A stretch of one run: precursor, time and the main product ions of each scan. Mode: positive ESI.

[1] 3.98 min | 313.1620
m/e: 122.8379,147.0652,163.1503,175.1107,179.1738,190.0754,198.9707,200.0191,221.0337,222.9967,223.1750,227.0626,235.1735,239.1268,244.2191,251.1594,253.1440,271.2710,277.1698,311.1158,311.1404,311.1765,311.2527,313.1625
I: 39,20,25,26,17,20,15,36,36,10,29,11,32,20,6,28,18,23,27,23,18,23,23,100

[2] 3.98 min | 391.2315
m/e: 129.0870,151.0180,188.1024,213.1087,217.1402,232.8993,236.8121,242.9922,245.1327,262.1183,279.6902,283.1555,285.2590,290.9880,299.1236,328.0990,332.0907,337.1982,348.2095,348.8894,355.2174,357.2242,373.1616,373.2185,374.2222,389.1520,389.1935,389.2545
I: 20,20,22,18,30,24,26,28,25,25,21,24,20,19,23,26,29,23,19,21,26,21,20,100,39,23,45,20

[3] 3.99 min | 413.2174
m/e: 91.0509,98.8964,124.0518,159.0784,190.8472,209.1155,223.1423,225.0967,231.0262,245.1343,258.0851,265.1860,284.0604,310.0076,319.0425,329.1741,340.2419,346.9444,351.9890,357.1339,359.2091,377.2322,379.1712,411.1446,411.1975,411.2583,411.3463,413.2127
I: 22,17,16,20,20,19,14,20,13,17,17,20,17,26,17,16,18,18,17,14,20,16,18,13,17,26,18,100

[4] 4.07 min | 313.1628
m/e: 98.0058,123.1093,125.0935,149.1334,151.0742,156.8597,179.0219,187.9989,193.1607,193.9913,198.0285,211.1954,212.1996,213.2160,247.2043,252.0400,255.1497,257.1555,269.1151,272.2616,273.0108,273.1456,275.2315,276.1898,280.1995,311.1732,311.2491,313.1616
I: 5,4,5,3,6,4,4,4,5,4,6,4,14,4,4,4,11,4,4,5,3,5,4,3,4,5,4,100

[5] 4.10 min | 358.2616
m/e: 93.0633,95.0804,160.9410,164.0690,185.0305,193.0886,223.1747,226.1127,234.0636,243.0911,243.2122,249.9526,254.2499,255.1614,258.9647,275.1224,275.2643,288.1262,299.1851,301.1331,321.1142,325.2104,327.1117,327.2160,340.1203,355.1092,356.2690
I: 100,79,73,47,67,59,67,41,53,65,52,17,52,55,55,68,27,71,67,45,48,77,30,48,55,71,42

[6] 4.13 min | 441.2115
m/e: 105.0636,124.0783,137.0521,155.0999,171.0967,174.0982,209.1096,211.0942,215.0477,222.0791,235.8024,263.1190,263.2062,264.0334,267.0883,287.0464,331.1808,342.4071,367.1655,375.0898,389.2738,391.2277,400.2179,421.3430,423.1996,425.1670,439.2365,441.2088
I: 15,19,17,14,20,12,12,18,12,16,14,14,14,13,15,11,12,11,12,11,13,10,9,12,16,11,12,100

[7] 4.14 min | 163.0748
m/e: 105.0330,145.0759,149.8292,163.0727
I: 100,49,49,77

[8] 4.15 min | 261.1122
m/e: 98.0294,145.0831,158.9879,167.1448,179.1044,180.1152,193.0002,197.1181,199.0771,215.0623,225.1592,237.0232,238.1152,244.2219,259.1281,261.1104
I: 14,8,11,15,16,12,8,15,10,13,14,14,3,15,13,100

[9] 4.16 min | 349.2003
m/e: 149.0968,151.0961,153.1555,157.0940,161.9905,212.1305,217.1335,221.1133,253.0741,256.1129,259.2147,275.0565,287.0800,290.2075,293.0247,293.2019,295.1714,302.9698,318.0477,318.1541,333.6552,347.1833,349.1979
I: 28,27,28,21,18,13,24,26,16,26,22,24,29,17,18,18,17,16,12,10,20,38,100

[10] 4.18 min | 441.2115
m/e: 95.0960,99.0508,157.0142,173.0887,173.1332,195.9865,204.0724,205.0601,205.1770,223.0905,261.1036,269.1117,282.8874,293.9896,307.0361,317.1539,350.0386,355.1168,366.9748,383.1259,395.6921,400.1098,409.0606,419.0870,424.3302,425.2408,439.1078,441.2092
I: 9,9,9,9,12,11,11,7,10,11,9,8,7,7,8,10,9,9,7,8,7,8,7,9,8,9,7,100

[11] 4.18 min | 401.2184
m/e: 131.0433,170.9197,171.0993,195.0737,198.9171,211.1433,213.1128,226.1128,227.1224,247.1447,253.1374,254.0977,265.0820,324.1312,327.1981,329.1954,337.1687,345.2484,346.2438,353.1096,363.2368,365.2042,367.2569,372.1739,383.2019,385.1736,399.2112,401.2169
I: 30,42,37,30,24,43,33,34,31,36,36,40,23,31,33,30,29,21,22,23,25,33,39,31,30,36,18,100

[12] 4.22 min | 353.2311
m/e: 96.0572,105.0636,107.0804,145.0903,199.1389,209.1441,211.0594,217.1189,225.1562,225.2189,237.9064,243.7867,255.2060,268.1658,291.9254,299.1130,301.1643,313.1794,316.1624,317.1717,317.2000,317.2426,319.1771,334.1971,335.2129,351.1727,351.2097,353.2288
I: 6,8,5,8,5,8,5,5,10,10,6,10,13,7,6,8,8,7,10,7,10,6,8,3,3,16,13,100

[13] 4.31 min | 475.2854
m/e: 95.0397,105.0717,133.0786,146.0939,161.0521,163.1450,166.0505,181.0431,219.0996,227.1283,239.0373,255.1582,261.1855,279.2336,279.8762,286.2140,297.2408,300.1428,339.2509,340.1239,363.2101,400.0107,419.1968,441.2746,447.0961,459.2575,473.1024,475.2832
I: 9,10,10,12,9,13,10,12,10,9,11,12,11,16,13,10,33,12,10,13,12,9,9,9,9,10,9,100

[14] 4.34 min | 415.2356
m/e: 123.0411,125.0979,147.0795,171.1059,173.0703,181.0378,195.1126,207.0913,214.9368,228.1372,256.2020,263.0931,284.0298,292.2519,323.1967,338.2292,369.1280,369.3000,370.0921,372.9651,387.1445,396.9202,397.2334,398.2296,400.2416,413.2086,413.2556,415.2312
I: 15,11,16,20,10,11,11,11,11,11,16,11,11,12,11,10,14,12,11,12,12,11,14,13,13,11,11,100

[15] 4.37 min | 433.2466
m/e: 107.0804,154.0484,217.1415,226.1248,227.1277,228.1403,240.1248,242.1613,245.1366,246.1308,250.0786,255.2064,270.1673,284.2916,289.1948,293.2020,343.9961,355.6684,398.2303,405.1938,413.8158,414.2856,415.2316,416.2388,417.2411,419.7555,430.3200,431.2355
I: 19,18,19,20,43,25,26,20,98,20,19,36,21,19,21,19,19,28,20,19,25,28,100,33,24,19,22,50

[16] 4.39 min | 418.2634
m/e: 134.1023,143.0218,147.0361,147.1157,151.1059,153.0841,165.1210,172.1067,188.9931,191.0689,191.1083,207.0885,220.1704,227.1224,233.1087,252.1411,261.2211,265.1599,279.1610,311.1577,332.1158,336.6720,340.6932,357.2314,383.2312,399.9194,415.2325,416.2353
I: 32,34,28,31,30,30,32,35,30,32,34,28,43,32,31,34,32,32,37,41,28,30,28,29,28,30,100,44

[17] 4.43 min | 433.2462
m/e: 85.9735,107.0825,131.0570,133.1017,134.0862,171.0989,175.8092,209.1485,227.1253,228.1286,245.1349,269.0629,299.1991,315.1159,334.0699,363.1839,367.2036,371.0768,397.2182,398.2213,415.2328,416.2290,417.2442,418.2867,423.0319,431.2078,431.2326,431.3083
I: 12,10,10,12,11,13,9,9,35,9,57,10,9,11,10,9,11,9,12,14,100,47,15,13,10,18,12,9

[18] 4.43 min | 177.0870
m/e: 101.9878,107.0084,110.0540,112.9497,130.1223,151.0644,158.0008,158.1127,160.1342,167.9331
I: 53,41,60,35,39,17,42,100,52,21

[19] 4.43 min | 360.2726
m/e: 145.0520,156.9619,188.0367,200.0499,232.0647,232.1344,246.0853,261.1182,263.7457,267.9183,295.2775,297.1270,301.1955,306.7503,314.0253,320.0739,326.3277,327.1802,329.1378,340.2012,341.1893,345.1709,358.1912,358.2535,360.2728
I: 17,14,20,14,18,3,17,16,6,7,5,17,15,20,15,15,17,21,12,13,15,20,10,8,100

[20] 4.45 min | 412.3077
m/e: 108.9895,131.0750,133.1015,144.1137,149.1258,163.0737,165.0850,171.1043,198.0842,216.1754,221.1160,223.1299,225.1201,300.2909,323.8049,335.1651,345.6734,352.8064,370.1300,370.9690,383.3125,392.2394,393.2347,395.2682,404.1565,410.2242,410.2893,412.3033
I: 9,12,9,11,13,10,14,10,10,9,10,9,12,11,11,14,13,9,9,9,11,9,9,8,10,9,11,100

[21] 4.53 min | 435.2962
m/e: 125.1047,155.0951,173.1307,199.1223,203.1044,205.0860,217.0457,218.8791,223.0828,237.2161,245.1343,246.0668,255.2276,256.2342,275.9982,303.8263,345.1637,348.0833,362.1343,366.0798,374.9783,375.1672,400.2501,414.3010,415.2545,433.1791,433.2191,433.2515
I: 28,29,25,34,36,29,25,27,31,23,21,34,100,31,25,27,25,31,26,36,37,22,29,25,24,28,23,23

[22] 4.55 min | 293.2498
m/e: 94.0586,107.0825,108.8630,121.0642,137.0125,142.1177,143.0860,160.1268,160.1468,192.1303,216.0177,218.1053,251.1371,253.0456,255.1202,256.1957,257.1554,259.1666,264.1433,271.2969,274.2056,277.0006,289.2387,291.1643,291.7249
I: 44,48,33,51,54,42,56,100,24,32,57,44,34,48,37,43,28,82,41,50,11,14,22,28,21

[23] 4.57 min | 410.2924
m/e: 93.0634,133.0627,204.9719,209.1585,217.2098,221.0986,241.1621,246.0853,248.0968,278.1047,283.1486,293.1686,297.2368,319.8995,326.0509,329.0656,334.0371,342.1522,348.1165,363.2029,368.2875,380.2528,384.8028,391.0231,391.2868,392.2715,408.1999,408.2605
I: 86,88,74,78,90,81,76,69,95,90,64,76,69,67,76,72,64,100,93,74,67,72,97,69,69,74,67,69

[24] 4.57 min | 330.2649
m/e: 100.0098,119.0863,129.0778,129.0959,174.0273,209.0578,211.1245,212.9807,226.1218,240.0816,248.2097,249.1480,252.0968,267.2086,269.0531,271.1895,275.0698,275.1985,276.1898,277.1166,279.7266,285.1244,293.2088,295.0450,295.2091,312.3595,328.2430,330.2602
I: 15,24,23,20,20,15,16,24,20,22,17,15,23,19,21,17,23,21,21,21,16,17,17,18,19,31,20,100

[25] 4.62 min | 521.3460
m/e: 105.0677,123.0166,156.0309,163.0689,173.1281,181.0380,187.1483,209.0838,215.1384,298.1812,307.1829,317.9699,319.1883,331.2644,337.8344,355.1135,377.2747,385.1897,407.1755,473.7007,487.3458,489.1487,501.0020,507.3651,519.2148,519.2874,519.3271,521.3455
I: 31,45,34,32,31,34,40,36,33,43,42,47,33,36,40,38,47,35,36,35,38,39,38,38,35,72,78,100

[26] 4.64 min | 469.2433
m/e: 75.8981,121.1015,157.0766,187.1155,201.1266,209.0751,221.9725,238.9544,247.1355,257.8037,258.2896,261.0990,283.1319,286.1167,320.1381,321.1930,341.2078,364.2353,383.1495,386.0923,407.1954,427.1720,431.2165,451.2352,466.2582,467.1096,467.2474,469.2458
I: 12,17,16,26,16,17,14,13,23,22,17,21,12,15,18,14,13,14,18,19,12,24,12,21,16,15,29,100

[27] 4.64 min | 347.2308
m/e: 135.0743,139.0044,215.9300,226.2206,228.8924,240.2328,241.2363,242.2250,245.0282,284.1978,287.0161,287.1967,289.1982,291.2018,293.2430,317.1647,342.2710,345.1931,345.2967
I: 16,27,17,18,19,16,15,46,27,20,18,100,19,28,15,29,20,21,19

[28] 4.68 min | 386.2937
m/e: 97.0624,119.0820,145.0185,187.0638,209.1154,220.1410,239.1329,241.0540,255.1807,278.9517,280.9829,293.0692,293.2055,303.0843,307.0921,308.9537,309.0727,314.2088,324.2389,328.2792,342.9562,355.0909,367.1618,369.2162,372.1512,374.0193,384.1676,384.2722
I: 67,72,60,75,75,68,78,47,58,48,77,65,47,78,100,90,90,75,60,62,57,53,72,52,75,37,67,67

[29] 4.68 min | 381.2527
m/e: 172.0300,195.1322,203.1412,213.1057,235.0605,239.1237,243.2124,254.1296,280.0630,283.1138,296.2085,307.1444,313.2113,321.2394,323.0539,323.2347,335.2058,335.6833,341.1601,357.1112,361.1352,361.2713,362.2479,376.3128,378.2687,379.1284,379.2059,381.2511
I: 13,16,21,16,11,15,22,27,19,19,18,12,18,23,14,18,16,19,23,18,14,16,14,14,14,17,21,100

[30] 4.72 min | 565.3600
m/e: 133.0861,137.0593,213.1233,219.0938,220.1087,232.1225,233.0999,233.1314,241.2272,243.1288,278.2079,300.9714,305.2155,311.2143,358.1389,367.1011,371.1496,393.1869,395.1396,405.1903,428.2507,449.3004,465.2023,487.1044,519.1640,556.1336,562.3079,563.3509
I: 37,31,30,38,39,41,30,37,34,36,34,31,30,31,31,36,37,30,34,31,33,42,30,35,36,36,42,100

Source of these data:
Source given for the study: Homo sapiens
Mass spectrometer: maXis
Study: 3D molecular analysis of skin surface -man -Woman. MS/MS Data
